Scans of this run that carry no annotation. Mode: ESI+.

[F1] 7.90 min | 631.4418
{"msms": [[111.0799,1],[133.0862,1],[305.1562,1],[335.2209,1],[627.4391,1],[628.4109,13],[628.9116,9],[629.4122,6],[629.4587,4],[629.9164,2],[631.4427,100]]}

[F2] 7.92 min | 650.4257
{"msms": [[281.1410,2],[337.1049,28],[338.1094,5],[395.2814,3],[483.3002,2],[605.3389,2],[647.3812,4],[647.4732,100],[648.3423,2],[648.4773,44],[648.9207,3],[650.4268,38]]}

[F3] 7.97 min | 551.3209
{"msms": [[80.9475,1],[223.1337,1],[295.1922,1],[331.2166,1],[393.1954,1],[395.2021,1],[421.1811,2],[449.2512,12],[450.2584,3],[451.2680,7],[452.2676,1],[477.2473,12],[478.2465,3],[493.2431,1],[495.2598,5],[496.2635,2],[519.3057,2],[548.3597,1],[548.4080,1],[549.3044,2],[549.3662,2],[551.3206,100]]}

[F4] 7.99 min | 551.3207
{"msms": [[133.0838,1],[135.0806,1],[155.0043,1],[349.2007,1],[369.2992,1],[384.2112,1],[393.1844,1],[395.2018,1],[449.2518,12],[450.2556,2],[451.2677,8],[452.2757,3],[477.2460,12],[478.2486,3],[487.3080,1],[495.2603,5],[496.2600,1],[519.3096,9],[520.3041,2],[549.2970,4],[549.3793,3],[551.3201,100]]}

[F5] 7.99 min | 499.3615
{"msms": [[496.3403,5],[497.3271,7],[497.3702,13],[499.3617,100]]}

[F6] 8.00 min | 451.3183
{"msms": [[161.1355,7],[343.2234,8],[407.2008,7],[407.3373,14],[437.3406,19],[449.3152,11],[451.3147,100]]}

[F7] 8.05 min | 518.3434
{"msms": [[191.1057,2],[209.0790,3],[475.3183,3],[477.3409,5],[515.3473,4],[515.3849,5],[516.3813,3],[518.3429,100]]}

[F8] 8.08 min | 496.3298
{"msms": [[109.0997,10],[277.2129,7],[355.2837,8],[437.2304,100],[438.2330,25],[455.3070,6],[493.3298,33],[494.3514,12],[496.3318,63]]}

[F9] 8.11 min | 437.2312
{"msms": [[133.0977,3],[145.0991,5],[152.9566,6],[311.2710,3],[339.3029,3],[435.2828,3],[437.2302,100]]}

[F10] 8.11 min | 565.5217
{"msms": [[107.0840,4],[123.1146,7],[165.0900,9],[179.0646,7],[181.1565,4],[207.0989,34],[207.1342,100],[208.1019,5],[208.1371,17],[248.2449,5],[249.1451,25],[251.1237,23],[265.2492,11],[266.1509,5],[267.1540,17],[268.1602,6],[282.2780,4],[310.3064,5],[337.2409,5],[409.2589,4],[437.2334,9],[563.3905,16]]}

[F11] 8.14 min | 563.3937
{"msms": [[165.0861,8],[179.0305,6],[207.0951,18],[207.1345,100],[208.1008,8],[208.1372,25],[241.0317,10],[250.1510,9],[251.1246,26],[263.1618,7],[267.1625,8],[282.2792,8],[283.2796,7],[310.3077,8],[384.2014,8],[437.2339,7],[449.2238,9],[505.2764,8],[560.3719,12],[560.8834,12],[561.3153,7],[561.3994,24]]}

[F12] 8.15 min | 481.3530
{"msms": [[95.0822,5],[97.0992,6],[125.0937,8],[149.1362,3],[189.1088,3],[437.2302,4],[478.3296,4],[479.3189,3],[481.3504,100]]}

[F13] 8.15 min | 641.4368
{"msms": [[305.1570,3],[311.2935,2],[317.1775,1],[638.4084,2],[639.3132,2],[639.4321,6],[641.4368,100]]}

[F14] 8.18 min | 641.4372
{"msms": [[305.1556,5],[399.3152,1],[529.3781,1],[571.3999,2],[580.8799,1],[638.4464,3],[639.4381,3],[641.4365,100]]}

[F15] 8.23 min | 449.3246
{"msms": [[146.0950,4],[362.2605,9],[363.2637,6],[367.3332,4],[446.3106,7],[447.3300,10],[449.3241,100]]}

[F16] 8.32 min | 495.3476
{"msms": [[451.3209,8],[452.3171,5],[459.3182,6],[477.3391,11],[493.3424,16],[495.3444,100]]}

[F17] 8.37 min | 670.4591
{"msms": [[667.4653,6],[668.4447,3],[668.9499,2],[670.4568,100]]}

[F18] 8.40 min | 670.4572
{"msms": [[271.2078,1],[289.2167,1],[667.0712,1],[667.3765,1],[667.4413,2],[667.5068,4],[668.4573,1],[668.5262,2],[668.7908,1],[670.4573,100]]}

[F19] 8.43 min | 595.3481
{"msms": [[109.0997,6],[337.1062,6],[470.2724,5],[537.2661,6],[539.2798,14],[551.3726,5],[592.4254,11],[593.3348,26],[593.4159,15],[595.3478,100]]}

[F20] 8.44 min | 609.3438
{"msms": [[133.1012,3],[261.1260,6],[551.2943,4],[606.4088,8],[607.3309,34],[607.4542,6],[609.3406,100]]}

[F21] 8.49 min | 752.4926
{"msms": [[167.1069,5],[749.4335,5],[749.4724,9],[749.5381,14],[750.4773,6],[750.5492,5],[752.4918,100]]}

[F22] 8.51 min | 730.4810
{"msms": [[161.1326,3],[337.1039,5],[459.3185,5],[727.4984,6],[728.4844,2],[728.5594,3],[730.4786,100]]}

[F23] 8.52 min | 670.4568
{"msms": [[305.1567,5],[459.3219,12],[667.4587,18],[667.5157,29],[668.4468,10],[668.5290,16],[670.4562,100]]}

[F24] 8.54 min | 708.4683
{"msms": [[108.0852,2],[267.1573,2],[365.1364,5],[366.1361,4],[704.5093,3],[705.4055,2],[705.4649,9],[705.5023,11],[705.9761,3],[706.1432,2],[706.4751,11],[708.4673,100]]}

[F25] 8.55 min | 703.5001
{"msms": [[145.1003,5],[157.1197,5],[349.1857,15],[365.1363,20],[387.2490,16],[643.4515,5],[699.9858,32],[700.4786,23],[700.5548,6],[701.3887,5],[701.5192,96],[703.5054,100]]}

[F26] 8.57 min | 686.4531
{"msms": [[117.0876,4],[157.1055,3],[447.2895,2],[479.2513,2],[521.3214,2],[683.4727,5],[683.5302,3],[684.4669,7],[686.4530,100]]}

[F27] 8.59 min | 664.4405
{"msms": [[184.8908,2],[211.0925,2],[337.1039,2],[661.4534,5],[662.4589,3],[664.4392,100]]}

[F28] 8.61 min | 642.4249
{"msms": [[317.1707,4],[639.3109,1],[639.4525,3],[640.4236,3],[640.4667,2],[642.4257,100]]}

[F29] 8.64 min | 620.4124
{"msms": [[125.9891,4],[269.9351,4],[274.9312,4],[289.9427,5],[290.9275,4],[331.9529,9],[351.9614,8],[353.9546,3],[373.9623,4],[393.9706,25],[413.9755,14],[415.9720,12],[455.9867,17],[457.9833,5],[475.9930,20],[477.9911,34],[478.9911,4],[540.0073,100],[541.0070,14],[558.0179,31],[559.0211,4],[620.4136,27]]}

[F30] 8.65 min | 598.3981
{"msms": [[595.3635,1],[595.4159,1],[595.8798,1],[596.4107,1],[598.3982,100]]}

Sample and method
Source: Homo sapiens
Instrument: maXis
Treatment: before probiotic supplement
Method: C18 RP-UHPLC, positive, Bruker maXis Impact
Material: rectal swab
Clinical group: pregnant
Title: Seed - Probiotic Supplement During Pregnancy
